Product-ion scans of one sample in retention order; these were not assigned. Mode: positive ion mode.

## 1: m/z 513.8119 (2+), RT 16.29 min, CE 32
-----
71.0857 / 10
85.0285 / 10
86.0964 / 31
95.0856 / 12
104.1070 / 60
124.9999 / 12
127.0392 / 11
176.9692 / 16
184.0734 / 63
240.0993 / 30
267.2675 / 13
282.0053 / 12
314.0302 / 14
350.6705 / 10
506.3612 / 100
507.3637 / 30
513.8093 / 18
524.3971 / 20
578.2896 / 9
579.2906 / 12
580.2909 / 24
581.2922 / 12
-----

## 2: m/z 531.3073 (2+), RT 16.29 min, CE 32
-----
86.0966 / 15
104.1071 / 100
105.1110 / 7
184.0737 / 46
213.9520 / 9
215.9575 / 12
216.9549 / 6
253.1412 / 6
269.9784 / 9
271.9829 / 34
272.9828 / 7
337.2390 / 5
341.3065 / 11
365.2367 / 6
397.2620 / 5
471.2946 / 38
472.2952 / 22
506.3606 / 11
524.3715 / 28
525.3818 / 7
538.2436 / 20
539.2490 / 8
-----

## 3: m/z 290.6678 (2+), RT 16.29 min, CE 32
-----
57.0699 / 42
70.5975 / 37
71.0855 / 40
81.0696 / 45
85.1000 / 54
95.0848 / 43
96.0895 / 36
104.1059 / 51
109.1010 / 52
121.1015 / 44
240.0989 / 65
256.0087 / 73
272.2412 / 45
281.1420 / 49
312.0219 / 45
314.0289 / 100
389.6958 / 40
-----

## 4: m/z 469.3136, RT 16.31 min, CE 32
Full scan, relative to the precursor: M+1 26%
-----
86.0967 / 1
104.1070 / 2
124.9976 / 1
148.8544 / 1
184.0739 / 2
188.0726 / 1
339.2933 / 1
451.3107 / 1
469.3136 / 100
-----

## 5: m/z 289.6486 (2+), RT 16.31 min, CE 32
-----
57.0700 / 38
70.0650 / 13
71.0858 / 33
72.0886 / 10
72.3183 / 12
85.1010 / 18
88.0757 / 54
89.0790 / 17
95.0857 / 19
106.0863 / 100
107.0885 / 37
109.1015 / 11
121.1020 / 20
131.0854 / 10
145.1024 / 19
149.0974 / 14
205.1960 / 18
232.1099 / 30
256.0060 / 23
271.2427 / 40
312.0310 / 11
330.0432 / 10
-----

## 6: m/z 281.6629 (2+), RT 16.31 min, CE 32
-----
57.0702 / 17
67.0547 / 15
69.0700 / 35
71.0860 / 19
81.0701 / 29
83.0855 / 31
95.0860 / 32
97.1015 / 28
104.1070 / 17
109.1017 / 22
123.1179 / 18
129.5246 / 20
148.5320 / 100
157.5375 / 55
164.5451 / 15
184.0741 / 29
245.2265 / 22
250.1777 / 96
263.2395 / 18
272.6566 / 19
281.6617 / 71
299.0610 / 28
-----

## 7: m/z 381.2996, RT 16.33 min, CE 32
-----
367.2247 / 100
-----

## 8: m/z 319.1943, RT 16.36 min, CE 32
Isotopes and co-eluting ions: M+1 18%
-----
51.9401 / 1
56.9650 / 4
67.9350 / 2
71.9518 / 2
72.9596 / 1
84.9381 / 2
84.9599 / 1
102.9480 / 1
110.9758 / 1
201.8636 / 2
202.8735 / 9
203.8787 / 2
216.8887 / 1
218.8680 / 9
219.8740 / 2
220.8841 / 12
221.8835 / 1
230.8685 / 1
234.8998 / 1
304.9424 / 5
305.9391 / 1
319.1941 / 100
-----

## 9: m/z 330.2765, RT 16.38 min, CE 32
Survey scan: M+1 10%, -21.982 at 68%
-----
51.9406 / 10
76.9555 / 7
98.9842 / 45
174.9896 / 7
198.8997 / 8
214.8965 / 12
267.9670 / 10
328.1508 / 14
330.2779 / 100
-----

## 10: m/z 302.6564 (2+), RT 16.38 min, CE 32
-----
69.0702 / 22
81.0701 / 21
83.0858 / 17
86.0965 / 28
95.0859 / 17
104.1073 / 32
125.0003 / 16
156.5202 / 20
181.0248 / 15
184.0728 / 49
200.8797 / 27
216.8760 / 21
218.8881 / 22
237.9933 / 18
240.0991 / 100
256.0035 / 55
293.6518 / 19
302.6577 / 76
312.0315 / 33
321.2294 / 34
365.2137 / 57
366.2202 / 22
-----

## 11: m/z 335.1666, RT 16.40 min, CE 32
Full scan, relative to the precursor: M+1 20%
-----
55.9349 / 9
70.9580 / 9
72.9374 / 21
81.0698 / 6
90.9478 / 7
126.9843 / 6
128.9631 / 9
144.9583 / 6
178.9789 / 6
237.0586 / 20
243.0645 / 6
255.0688 / 15
265.0880 / 9
279.0970 / 7
281.0961 / 10
283.1144 / 17
303.1392 / 5
303.2148 / 29
321.2271 / 35
329.1214 / 8
331.1353 / 28
333.1510 / 100
-----

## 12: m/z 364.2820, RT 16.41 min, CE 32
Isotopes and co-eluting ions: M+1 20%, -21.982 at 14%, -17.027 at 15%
-----
95.0859 / 5
122.0071 / 6
196.0673 / 9
202.8731 / 28
218.8689 / 60
220.8831 / 25
318.9229 / 28
332.1578 / 9
333.1650 / 13
336.9327 / 100
-----

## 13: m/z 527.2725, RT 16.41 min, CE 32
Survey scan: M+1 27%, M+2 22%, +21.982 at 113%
-----
80.9480 / 100
86.0961 / 4
104.1070 / 18
104.9923 / 4
105.1109 / 5
184.0737 / 20
185.0772 / 7
186.0762 / 5
270.2808 / 3
283.2646 / 7
469.3132 / 13
-----

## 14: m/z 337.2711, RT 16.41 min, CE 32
-----
131.0005 / 24
143.0000 / 24
153.0208 / 21
156.9806 / 24
165.0216 / 23
167.0359 / 23
170.9959 / 100
174.9899 / 53
181.0532 / 23
185.0124 / 73
189.0053 / 97
195.0676 / 21
199.0275 / 40
202.8753 / 20
203.0216 / 31
211.0263 / 33
218.8677 / 25
225.0429 / 54
239.0589 / 46
253.0750 / 22
290.9673 / 19
335.1519 / 49
-----

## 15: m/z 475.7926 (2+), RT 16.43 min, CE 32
-----
69.0704 / 17
71.0857 / 23
80.9479 / 13
81.0701 / 23
83.0861 / 20
85.1015 / 28
95.0858 / 44
97.1018 / 17
107.0492 / 100
109.1015 / 26
149.0595 / 65
163.1129 / 25
167.0700 / 20
176.9712 / 34
177.9682 / 52
188.9722 / 15
189.9722 / 15
236.9911 / 20
384.2085 / 22
429.3737 / 17
439.3622 / 29
457.3678 / 41
-----

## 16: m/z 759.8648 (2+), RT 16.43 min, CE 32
-----
291.8057 / 6
303.8030 / 5
307.8036 / 5
397.9086 / 6
405.8742 / 12
435.9196 / 9
437.9216 / 6
439.9160 / 27
440.9181 / 6
453.9284 / 11
538.8704 / 5
584.9098 / 8
596.8963 / 18
597.9099 / 8
598.8915 / 100
599.8934 / 30
600.8939 / 8
612.8984 / 6
757.8679 / 19
759.8651 / 6
918.8311 / 4
920.8313 / 9
-----

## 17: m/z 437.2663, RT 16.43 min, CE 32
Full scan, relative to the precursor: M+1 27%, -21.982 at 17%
-----
80.9471 / 84
81.0690 / 24
91.0530 / 24
184.9499 / 100
351.2211 / 23
-----

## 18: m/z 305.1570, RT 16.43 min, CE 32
-----
51.9403 / 6
67.9351 / 9
84.9370 / 3
95.0853 / 2
102.9480 / 2
201.8662 / 11
202.8734 / 26
203.8794 / 8
216.8883 / 5
217.8570 / 2
218.8680 / 31
219.8750 / 12
220.8839 / 41
221.8844 / 5
230.8686 / 3
232.8842 / 2
234.8996 / 7
242.9059 / 5
256.0047 / 3
276.8540 / 2
290.9631 / 11
305.1588 / 100
-----

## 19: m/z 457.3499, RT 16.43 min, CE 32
-----
131.0020 / 3
140.9851 / 6
143.0007 / 3
157.0164 / 3
167.0025 / 3
169.0157 / 3
177.0203 / 4
189.0064 / 4
191.0005 / 4
201.0096 / 3
205.0160 / 3
205.0566 / 3
211.0260 / 3
215.0260 / 6
229.0012 / 4
243.0172 / 11
257.0345 / 3
269.0314 / 3
283.0485 / 3
385.1688 / 5
439.3486 / 3
457.3465 / 100
-----

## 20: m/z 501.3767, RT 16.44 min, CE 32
-----
80.9478 / 22
81.0701 / 23
95.0849 / 13
109.1027 / 16
144.9596 / 23
145.1021 / 12
146.9836 / 12
174.9683 / 27
186.9683 / 49
198.9708 / 26
277.0839 / 12
312.1550 / 10
339.2887 / 19
381.2101 / 52
409.2967 / 16
422.3833 / 11
469.3147 / 100
483.2509 / 14
483.3900 / 16
-----

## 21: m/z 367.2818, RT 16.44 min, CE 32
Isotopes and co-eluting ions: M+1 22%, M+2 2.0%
-----
335.1708 / 1
367.2817 / 100
-----

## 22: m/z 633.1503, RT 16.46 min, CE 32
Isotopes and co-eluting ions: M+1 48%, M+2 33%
-----
225.1201 / 4
421.2294 / 8
633.1474 / 100
-----

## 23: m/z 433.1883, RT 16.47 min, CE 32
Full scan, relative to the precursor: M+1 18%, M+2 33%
-----
140.9841 / 23
157.0157 / 21
165.0217 / 17
169.0147 / 12
170.9949 / 12
177.0212 / 17
183.0317 / 12
185.0108 / 19
189.0032 / 12
191.0368 / 16
201.0044 / 13
211.0262 / 24
215.0219 / 17
223.0269 / 13
228.9937 / 17
243.0136 / 29
257.0301 / 27
283.0475 / 28
295.0467 / 13
297.0624 / 12
361.1680 / 36
433.1867 / 100
-----

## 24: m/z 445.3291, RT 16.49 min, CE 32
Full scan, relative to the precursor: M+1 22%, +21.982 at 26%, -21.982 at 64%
-----
57.0703 / 5
67.0543 / 4
69.0700 / 4
71.0857 / 4
81.0694 / 4
83.0857 / 4
95.0850 / 7
107.0851 / 4
120.9659 / 13
121.1020 / 5
149.0451 / 3
176.9924 / 100
177.0280 / 4
291.2371 / 3
335.1655 / 13
359.0284 / 4
365.3016 / 9
373.2126 / 5
409.3115 / 7
427.3409 / 5
-----

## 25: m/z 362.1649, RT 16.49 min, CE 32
-----
126.9850 / 17
155.9617 / 100
168.9695 / 30
169.9762 / 36
190.0042 / 42
204.0230 / 25
212.0224 / 37
219.8668 / 18
224.0253 / 26
300.2591 / 21
330.1613 / 27
-----

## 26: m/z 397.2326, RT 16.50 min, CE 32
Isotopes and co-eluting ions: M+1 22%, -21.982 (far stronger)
-----
116.9926 / 2
325.2114 / 52
397.2321 / 100
-----

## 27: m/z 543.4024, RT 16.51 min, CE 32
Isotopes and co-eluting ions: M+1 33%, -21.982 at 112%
-----
54.9791 / 1
104.1074 / 2
132.1511 / 1
135.8388 / 1
146.9823 / 1
184.0736 / 1
484.2595 / 1
489.3220 / 1
525.3910 / 2
543.4035 / 100
-----

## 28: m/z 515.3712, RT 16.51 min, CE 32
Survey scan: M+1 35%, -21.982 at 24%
-----
100.9601 / 1
104.1063 / 1
120.9298 / 1
128.8331 / 1
128.8520 / 1
138.9813 / 1
220.9884 / 1
325.2124 / 2
397.2361 / 6
439.0017 / 1
497.3589 / 2
515.3724 / 100
-----

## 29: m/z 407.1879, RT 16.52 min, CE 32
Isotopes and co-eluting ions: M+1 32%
-----
55.9346 / 3
81.0699 / 4
95.0854 / 4
329.1800 / 6
331.1332 / 4
333.1513 / 14
335.1668 / 100
360.2242 / 4
360.3230 / 45
361.3258 / 13
375.1869 / 5
388.3268 / 6
389.3414 / 3
-----

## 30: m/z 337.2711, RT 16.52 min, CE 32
-----
67.9350 / 16
131.0007 / 16
143.0007 / 16
167.0374 / 17
170.9958 / 39
174.9900 / 37
185.0124 / 40
189.0059 / 84
199.0259 / 17
201.8652 / 17
202.8740 / 53
203.0206 / 30
211.0266 / 15
218.8672 / 73
219.8725 / 18
220.8844 / 60
225.0427 / 38
239.0581 / 26
290.9641 / 41
308.9800 / 35
335.1512 / 24
337.2714 / 100
-----

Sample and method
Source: Homo sapiens
Mass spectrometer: Thermo Q Exactive HF-X Orbitrap
Preparation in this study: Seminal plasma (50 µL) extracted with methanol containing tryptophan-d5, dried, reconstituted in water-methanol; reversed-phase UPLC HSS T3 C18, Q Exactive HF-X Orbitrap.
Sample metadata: run type: standard; material: NIST SRM 1950 blood plasma; chromatography: Reversed phase; Acquity UPLC HSS T3 C18 (100 x 2.1mm, 1.8um)
Dataset: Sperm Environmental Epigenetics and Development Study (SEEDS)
